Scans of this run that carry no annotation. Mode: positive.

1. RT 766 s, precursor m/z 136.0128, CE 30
	109.0111[1.00]

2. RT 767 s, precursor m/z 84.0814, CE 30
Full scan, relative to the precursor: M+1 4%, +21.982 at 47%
	65.5250[1.00]
	51.1507[0.95]

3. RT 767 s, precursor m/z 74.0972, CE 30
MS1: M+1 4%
	74.0972[1.00]
	56.0503[0.01]

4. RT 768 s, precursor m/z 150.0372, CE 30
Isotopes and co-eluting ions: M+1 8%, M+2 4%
	150.0375[1.00]
	109.0112[0.09]

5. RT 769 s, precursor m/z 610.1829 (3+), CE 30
	355.0701[1.00]
	285.0098[0.92]
	299.0622[0.43]
	610.1835[0.39]
	239.0952[0.34]
	593.5308[0.27]
	268.9787[0.19]
	221.0845[0.15]
	344.9767[0.14]
	266.9992[0.14]
	418.9960[0.14]
	149.0453[0.13]
	400.9848[0.11]
	592.5173[0.11]
	281.0511[0.11]
	283.0305[0.09]
	356.0712[0.07]
	167.0554[0.05]

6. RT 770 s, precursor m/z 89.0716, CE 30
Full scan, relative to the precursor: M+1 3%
	72.0452[1.00]
	89.0715[0.07]

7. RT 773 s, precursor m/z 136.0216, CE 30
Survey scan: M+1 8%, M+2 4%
	136.0218[1.00]
	109.0113[0.01]

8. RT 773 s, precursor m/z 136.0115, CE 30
	109.0110[1.00]

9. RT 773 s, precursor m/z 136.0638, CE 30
	109.0110[1.00]
	136.0673[0.35]

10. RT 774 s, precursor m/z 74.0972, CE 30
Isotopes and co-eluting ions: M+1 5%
	74.0972[1.00]
	74.0608[0.22]

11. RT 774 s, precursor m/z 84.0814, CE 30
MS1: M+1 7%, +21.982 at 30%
	84.0816[1.00]
	75.5579[0.68]
	56.8665[0.64]
	71.3366[0.62]

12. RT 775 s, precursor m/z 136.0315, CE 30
	109.0111[1.00]

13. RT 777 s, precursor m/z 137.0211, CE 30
	109.0110[1.00]
	121.0511[0.32]
	135.0263[0.31]
	94.0406[0.26]

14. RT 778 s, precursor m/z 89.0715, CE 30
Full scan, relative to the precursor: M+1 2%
	72.0452[1.00]
	89.0717[0.08]

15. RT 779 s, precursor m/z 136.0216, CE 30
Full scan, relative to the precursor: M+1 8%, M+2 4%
	136.0218[1.00]
	109.0114[0.02]

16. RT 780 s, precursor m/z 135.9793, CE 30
	109.0110[1.00]
	135.9809[0.48]

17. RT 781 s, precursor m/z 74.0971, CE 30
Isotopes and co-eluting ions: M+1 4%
	74.0972[1.00]
	56.0504[0.01]

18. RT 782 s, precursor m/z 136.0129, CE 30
	109.0111[1.00]

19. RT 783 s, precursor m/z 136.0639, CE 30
	109.0112[1.00]
	136.0678[0.32]

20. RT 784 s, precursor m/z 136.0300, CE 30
	109.0113[1.00]
	92.6195[0.63]

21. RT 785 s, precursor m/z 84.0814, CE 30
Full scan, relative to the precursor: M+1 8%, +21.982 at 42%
	84.0817[1.00]
	72.9820[0.86]
	63.0595[0.72]
	60.8937[0.68]

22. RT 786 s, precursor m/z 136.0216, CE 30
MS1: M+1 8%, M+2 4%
	136.0217[1.00]
	109.0112[0.02]

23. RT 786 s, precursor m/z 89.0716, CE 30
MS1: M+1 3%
	72.0453[1.00]
	89.0717[0.08]

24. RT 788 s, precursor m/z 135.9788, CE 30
	109.0109[1.00]
	92.6203[0.78]
	135.9806[0.41]

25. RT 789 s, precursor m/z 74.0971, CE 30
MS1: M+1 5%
	74.0973[1.00]
	74.0609[0.17]

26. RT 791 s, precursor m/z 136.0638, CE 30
	109.0112[1.00]

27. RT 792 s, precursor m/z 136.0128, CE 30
	109.0110[1.00]
	92.6196[0.79]

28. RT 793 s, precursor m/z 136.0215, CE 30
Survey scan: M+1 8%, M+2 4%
	136.0218[1.00]
	109.0110[0.02]

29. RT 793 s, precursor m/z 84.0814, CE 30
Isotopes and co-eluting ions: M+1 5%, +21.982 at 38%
	61.5701[1.00]
	71.3548[0.93]
	77.3322[0.89]
	50.4552[0.89]
	50.2128[0.85]
	58.4305[0.82]

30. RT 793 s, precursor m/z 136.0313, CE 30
	109.0112[1.00]

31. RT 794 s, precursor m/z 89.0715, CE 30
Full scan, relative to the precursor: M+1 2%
	72.0452[1.00]
	89.0716[0.08]

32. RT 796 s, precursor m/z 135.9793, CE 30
	109.0111[1.00]
	135.9801[0.39]

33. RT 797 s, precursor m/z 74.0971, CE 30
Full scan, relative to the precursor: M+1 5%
	74.0972[1.00]
	74.0609[0.17]

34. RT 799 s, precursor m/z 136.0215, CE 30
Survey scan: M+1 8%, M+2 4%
	136.0216[1.00]
	109.0111[0.02]

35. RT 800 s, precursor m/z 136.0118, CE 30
	109.0112[1.00]

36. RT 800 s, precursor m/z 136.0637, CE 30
	109.0110[1.00]

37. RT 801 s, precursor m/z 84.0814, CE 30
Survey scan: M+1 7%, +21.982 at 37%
	84.0813[1.00]
	53.0033[0.77]
	61.0177[0.75]

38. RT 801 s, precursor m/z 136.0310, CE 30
	109.0111[1.00]
	92.6209[0.89]

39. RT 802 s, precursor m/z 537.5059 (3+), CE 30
	537.5072[1.00]
	299.0612[0.32]
	225.0427[0.16]
	262.2535[0.12]
	223.0635[0.11]
	281.0497[0.07]
	300.0630[0.05]
	263.2562[0.04]
	227.0213[0.04]
	123.1168[0.04]
	519.4902[0.04]
	344.9764[0.03]
	149.0450[0.02]
	121.1011[0.02]
	111.1171[0.02]
	301.0603[0.01]
	787.8001[0.01]
	487.5243[0.01]

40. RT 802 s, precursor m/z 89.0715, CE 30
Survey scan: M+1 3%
	72.0452[1.00]
	89.0716[0.08]

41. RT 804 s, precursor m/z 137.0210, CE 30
	109.0111[1.00]
	135.0262[0.29]
	94.0406[0.21]
	110.0144[0.21]

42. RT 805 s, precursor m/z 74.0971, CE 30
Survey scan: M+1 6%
	74.0972[1.00]
	74.0608[0.15]

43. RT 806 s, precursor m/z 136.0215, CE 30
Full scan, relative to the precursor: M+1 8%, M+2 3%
	136.0217[1.00]
	109.0110[0.01]

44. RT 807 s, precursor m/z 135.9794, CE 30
	109.0111[1.00]
	135.9803[0.44]

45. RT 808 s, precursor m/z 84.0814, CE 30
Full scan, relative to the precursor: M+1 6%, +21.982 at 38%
	55.0548[1.00]
	53.7776[0.98]
	54.6682[0.95]
	66.9783[0.94]
	66.8213[0.88]
	69.2014[0.85]
	53.5365[0.84]
	60.0213[0.78]

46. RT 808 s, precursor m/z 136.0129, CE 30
	109.0109[1.00]

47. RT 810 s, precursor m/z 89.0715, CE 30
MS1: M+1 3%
	72.0452[1.00]
	89.0716[0.07]

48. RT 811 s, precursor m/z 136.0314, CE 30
	109.0110[1.00]

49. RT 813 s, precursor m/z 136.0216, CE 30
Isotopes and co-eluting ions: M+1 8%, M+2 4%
	136.0217[1.00]
	109.0110[0.03]

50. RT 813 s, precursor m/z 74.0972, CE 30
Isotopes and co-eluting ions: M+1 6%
	74.0972[1.00]
	74.0608[0.15]

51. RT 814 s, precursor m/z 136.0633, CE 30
	109.0111[1.00]
	136.0649[0.41]

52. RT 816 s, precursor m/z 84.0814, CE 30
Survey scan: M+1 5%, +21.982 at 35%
	65.1657[1.00]
	84.0814[0.84]
	61.9723[0.77]
	56.1818[0.65]
	53.1965[0.61]

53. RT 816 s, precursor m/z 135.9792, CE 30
	109.0109[1.00]

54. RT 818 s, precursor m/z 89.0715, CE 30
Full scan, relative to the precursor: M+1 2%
	72.0452[1.00]
	89.0716[0.07]

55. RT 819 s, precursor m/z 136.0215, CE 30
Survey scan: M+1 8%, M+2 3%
	136.0217[1.00]
	109.0111[0.01]

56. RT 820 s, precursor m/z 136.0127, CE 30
	109.0110[1.00]

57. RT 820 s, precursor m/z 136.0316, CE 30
	109.0110[1.00]

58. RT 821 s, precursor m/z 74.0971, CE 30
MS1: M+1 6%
	74.0972[1.00]
	74.0608[0.15]

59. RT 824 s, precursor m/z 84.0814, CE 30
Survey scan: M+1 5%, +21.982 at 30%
	84.0816[1.00]
	80.3890[0.63]
	80.6606[0.61]
	61.4311[0.56]
	56.5543[0.56]
	71.5128[0.52]
	62.1319[0.51]
	56.4049[0.49]

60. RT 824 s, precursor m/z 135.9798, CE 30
	109.0111[1.00]

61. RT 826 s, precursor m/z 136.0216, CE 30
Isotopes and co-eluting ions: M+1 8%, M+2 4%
	136.0217[1.00]
	109.0112[0.01]

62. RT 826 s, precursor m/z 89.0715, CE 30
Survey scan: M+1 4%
	72.0452[1.00]
	89.0716[0.07]

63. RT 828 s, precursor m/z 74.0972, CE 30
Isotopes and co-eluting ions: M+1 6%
	74.0972[1.00]
	56.0502[0.01]
	59.0736[0.01]

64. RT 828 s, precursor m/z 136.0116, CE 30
	109.0109[1.00]

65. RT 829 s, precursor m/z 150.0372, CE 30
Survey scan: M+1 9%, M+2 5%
	150.0374[1.00]
	109.0112[0.11]

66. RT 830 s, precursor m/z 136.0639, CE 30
	109.0110[1.00]

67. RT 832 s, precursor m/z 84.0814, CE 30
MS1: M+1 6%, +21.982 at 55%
	84.0815[1.00]
	57.4883[0.72]
	71.6754[0.66]

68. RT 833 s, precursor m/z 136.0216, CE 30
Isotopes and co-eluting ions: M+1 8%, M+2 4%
	136.0217[1.00]
	109.0110[0.01]

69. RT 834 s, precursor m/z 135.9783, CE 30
	109.0110[1.00]
	135.9787[0.37]

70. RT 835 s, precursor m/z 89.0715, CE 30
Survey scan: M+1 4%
	72.0451[1.00]
	89.0716[0.08]

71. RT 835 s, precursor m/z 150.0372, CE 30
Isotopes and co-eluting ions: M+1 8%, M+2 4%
	150.0373[1.00]
	109.0111[0.12]

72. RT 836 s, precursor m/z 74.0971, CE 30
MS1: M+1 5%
	74.0972[1.00]
	74.0608[0.14]

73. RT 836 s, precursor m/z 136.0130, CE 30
	109.0115[1.00]

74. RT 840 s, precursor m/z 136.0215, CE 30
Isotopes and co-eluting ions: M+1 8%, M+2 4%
	136.0217[1.00]
	109.0110[0.02]

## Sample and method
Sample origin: Homo sapiens
Mass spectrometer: Thermo Q Exactive Orbitrap
Method: positive mode, reversed phase
Material: cultured cells
Time: 24 h
Strain: 5637 bladder cancer cell line
This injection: treatment: Hypoxia plus glucose restriction; sample source: T24 cells
Data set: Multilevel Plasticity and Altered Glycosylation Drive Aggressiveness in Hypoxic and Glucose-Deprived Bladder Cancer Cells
